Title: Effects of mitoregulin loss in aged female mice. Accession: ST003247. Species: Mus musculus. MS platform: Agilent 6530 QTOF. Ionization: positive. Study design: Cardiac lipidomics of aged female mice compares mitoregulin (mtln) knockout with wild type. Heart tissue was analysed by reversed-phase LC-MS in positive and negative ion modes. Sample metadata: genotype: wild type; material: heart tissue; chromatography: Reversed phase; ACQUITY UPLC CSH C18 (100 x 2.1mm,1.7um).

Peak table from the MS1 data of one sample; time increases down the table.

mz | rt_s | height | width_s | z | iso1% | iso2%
392.291 | 1013 | 1.6e3 | 81 | - | - | -
240.151 | 1015 | 2.0e3 | 24 | - | - | -
680.482 | 1023 | 2.5e3 | 152 | - | - | -
317.324 | 1024 | 2.4e3 | 39 | - | - | -
515.425 | 1032 | 3.8e3 | 154 | - | - | -
487.394 | 1032 | 2.2e3 | 41 | - | - | -
301.205 | 1034 | 1.7e3 | 62 | - | - | -
252.228 | 1035 | 2.6e3 | 109 | - | - | -
501.409 | 1036 | 3.5e3 | 151 | - | - | -
331.161 | 1046 | 2.0e4 | 156 | 1 | 18 | -
266.243 | 1047 | 2.2e3 | 142 | - | - | -
391.285 | 1048 | 4.5e3 | 156 | - | - | -
478.389 | 1048 | 4.0e3 | 156 | - | - | -
104.134 | 1051 | 8.1e3 | 187 | - | - | -
241.222 | 1051 | 3.7e3 | 156 | - | - | -
225.209 | 1055 | 1.4e4 | 178 | - | - | -
227.206 | 1055 | 4.7e3 | 178 | - | - | -
132.139 | 1055 | 3.0e3 | 168 | - | - | -
239.224 | 1056 | 1.0e4 | 177 | - | - | -
113.108 | 1056 | 2.6e3 | 95 | - | - | -
242.284 | 1057 | 5.4e3 | 53 | 1 | 17 | -
210.977 | 1057 | 1.6e3 | 14 | - | - | -
261.131 | 1058 | 1.6e4 | 107 | 1 | 13 | -
305.157 | 1058 | 4.9e3 | 55 | 1 | 20 | -
217.104 | 1059 | 2.1e4 | 82 | 1 | 10 | -
226.951 | 1059 | 8.1e3 | 6 | - | - | -
365.108 | 1059 | 4.9e3 | 6 | - | - | -
233.078 | 1059 | 3.4e3 | 7 | 1 | 11 | -
277.107 | 1059 | 2.5e3 | 6 | - | - | -
158.963 | 1059 | 2.2e3 | 6 | - | - | -
430.915 | 1059 | 2.4e3 | 5 | - | - | -
362.927 | 1059 | 2.2e3 | 6 | - | - | -
527.159 | 1059 | 2.1e3 | 4 | - | - | -
498.900 | 1059 | 2.0e3 | 6 | - | - | -
566.889 | 1059 | 1.8e3 | 5 | - | - | -
634.876 | 1059 | 1.7e3 | 4 | - | - | -
702.863 | 1059 | 1.7e3 | 4 | - | - | -
146.164 | 1060 | 3.1e3 | 5 | - | - | -
140.068 | 1063 | 1.9e3 | 9 | - | - | -
